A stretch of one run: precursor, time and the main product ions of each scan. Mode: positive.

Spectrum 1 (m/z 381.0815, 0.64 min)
m/z 116.011; 11 | 161.028; 12 | 168.960; 8 | 176.969; 10 | 191.062; 7 | 202.972; 7 | 203.053; 100 | 204.054; 11 | 219.025; 5 | 237.031; 7 | 381.083; 14

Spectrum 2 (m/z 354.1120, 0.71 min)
m/z 117.029; 7 | 135.041; 8 | 136.036; 6 | 142.053; 6 | 143.022; 7 | 145.032; 13 | 163.040; 100 | 164.045; 5 | 173.030; 15 | 178.062; 6 | 185.030; 8 | 197.029; 8 | 227.045; 4 | 235.041; 5 | 237.005; 5 | 245.054; 23 | 246.051; 6 | 247.046; 9 | 263.064; 12 | 275.067; 15 | 305.068; 11 | 337.083; 6

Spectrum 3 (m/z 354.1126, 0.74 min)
m/z 135.044; 5 | 136.050; 6 | 141.037; 6 | 143.015; 15 | 145.029; 9 | 153.047; 6 | 155.025; 6 | 161.029; 10 | 163.041; 100 | 174.050; 6 | 184.057; 6 | 185.031; 7 | 186.035; 6 | 197.044; 6 | 203.039; 12 | 215.053; 5 | 227.042; 12 | 245.054; 34 | 246.060; 8 | 247.052; 9 | 257.056; 9 | 263.067; 12 | 275.053; 6 | 337.079; 4

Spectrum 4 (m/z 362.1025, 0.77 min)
m/z 96.026; 8 | 97.029; 9 | 123.028; 10 | 127.043; 9 | 135.040; 10 | 143.019; 22 | 144.035; 8 | 146.024; 7 | 155.023; 13 | 161.032; 20 | 185.036; 8 | 191.041; 9 | 200.046; 9 | 203.052; 100 | 204.053; 16 | 205.043; 9 | 215.041; 7 | 227.047; 7 | 243.021; 7 | 245.050; 22 | 246.055; 7 | 257.052; 10 | 261.025; 8 | 263.063; 26 | 264.064; 9 | 265.064; 7 | 275.058; 15 | 276.071; 13

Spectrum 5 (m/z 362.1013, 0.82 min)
m/z 97.026; 9 | 99.042; 11 | 101.018; 17 | 109.028; 15 | 127.037; 20 | 136.041; 9 | 143.016; 24 | 153.036; 9 | 155.018; 19 | 161.034; 26 | 162.040; 19 | 173.030; 14 | 175.024; 9 | 185.041; 10 | 191.047; 9 | 203.050; 100 | 204.050; 18 | 205.039; 11 | 215.039; 15 | 233.047; 23 | 245.051; 29 | 249.029; 12 | 263.062; 42 | 264.067; 15 | 265.073; 10 | 274.090; 9 | 275.061; 24 | 293.066; 15

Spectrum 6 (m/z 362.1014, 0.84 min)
m/z 115.040; 10 | 127.037; 21 | 136.077; 7 | 143.021; 34 | 155.017; 11 | 161.027; 25 | 162.039; 11 | 163.028; 11 | 165.049; 8 | 173.028; 30 | 183.053; 22 | 185.035; 10 | 191.046; 17 | 192.065; 7 | 203.050; 100 | 204.041; 12 | 221.050; 13 | 227.040; 7 | 231.019; 7 | 233.047; 26 | 245.049; 16 | 257.055; 10 | 263.066; 39 | 272.071; 9 | 275.063; 22 | 276.063; 7 | 277.055; 7 | 293.087; 6

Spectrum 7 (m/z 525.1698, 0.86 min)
m/z 97.024; 13 | 127.038; 20 | 163.061; 16 | 173.028; 13 | 174.047; 21 | 183.049; 29 | 192.055; 32 | 233.050; 17 | 245.053; 45 | 246.052; 13 | 247.054; 22 | 257.049; 16 | 263.063; 39 | 264.076; 60 | 265.072; 20 | 273.084; 73 | 275.063; 21 | 277.060; 15 | 293.072; 19 | 305.080; 20 | 323.088; 14 | 335.076; 18 | 354.099; 14 | 365.091; 100 | 366.095; 33 | 367.097; 14 | 425.110; 41 | 437.122; 21

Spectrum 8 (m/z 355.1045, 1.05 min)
m/z 117.033; 15 | 135.045; 22 | 145.027; 27 | 163.042; 100 | 164.044; 13

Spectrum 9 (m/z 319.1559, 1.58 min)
m/z 151.060; 6 | 231.080; 26 | 233.139; 5 | 257.104; 6 | 259.123; 28 | 260.120; 7 | 277.133; 100 | 278.137; 16 | 284.116; 31 | 302.127; 29 | 303.127; 5 | 319.156; 7

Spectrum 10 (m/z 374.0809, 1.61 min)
m/z 107.046; 5 | 117.034; 8 | 124.989; 10 | 135.044; 22 | 145.028; 14 | 163.039; 100 | 164.041; 6 | 170.996; 5 | 177.051; 5 | 185.017; 5 | 189.010; 7 | 207.019; 6 | 213.008; 5 | 215.052; 5 | 219.000; 5 | 231.021; 9 | 237.004; 9 | 249.030; 10 | 255.019; 13 | 257.034; 5 | 273.033; 17 | 323.040; 5 | 327.033; 5 | 351.042; 5 | 359.075; 5 | 371.174; 4

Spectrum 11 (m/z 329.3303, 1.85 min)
m/z 111.085; 8 | 112.112; 90 | 113.111; 10 | 120.079; 5 | 127.112; 19 | 129.137; 17 | 136.075; 7 | 184.171; 55 | 199.027; 8 | 212.200; 15 | 219.047; 5 | 238.242; 7 | 241.131; 9 | 250.096; 5 | 255.249; 24 | 256.248; 13 | 261.135; 9 | 267.248; 5 | 312.305; 9 | 313.302; 16 | 329.327; 100

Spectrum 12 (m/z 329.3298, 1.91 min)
m/z 91.059; 7 | 112.109; 62 | 113.111; 13 | 116.107; 10 | 119.080; 9 | 127.113; 18 | 129.141; 13 | 130.123; 8 | 163.035; 6 | 175.047; 8 | 179.013; 6 | 183.090; 12 | 184.171; 77 | 185.179; 8 | 190.047; 8 | 198.193; 10 | 255.244; 51 | 256.248; 7 | 311.327; 6 | 312.307; 19 | 329.329; 100

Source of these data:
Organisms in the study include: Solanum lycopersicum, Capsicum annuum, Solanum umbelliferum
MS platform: micrOTOF-Q II
Extract: ethyl acetate:methanol:water 2:2:1
Project: 3D Nightshades MTQ
Accession: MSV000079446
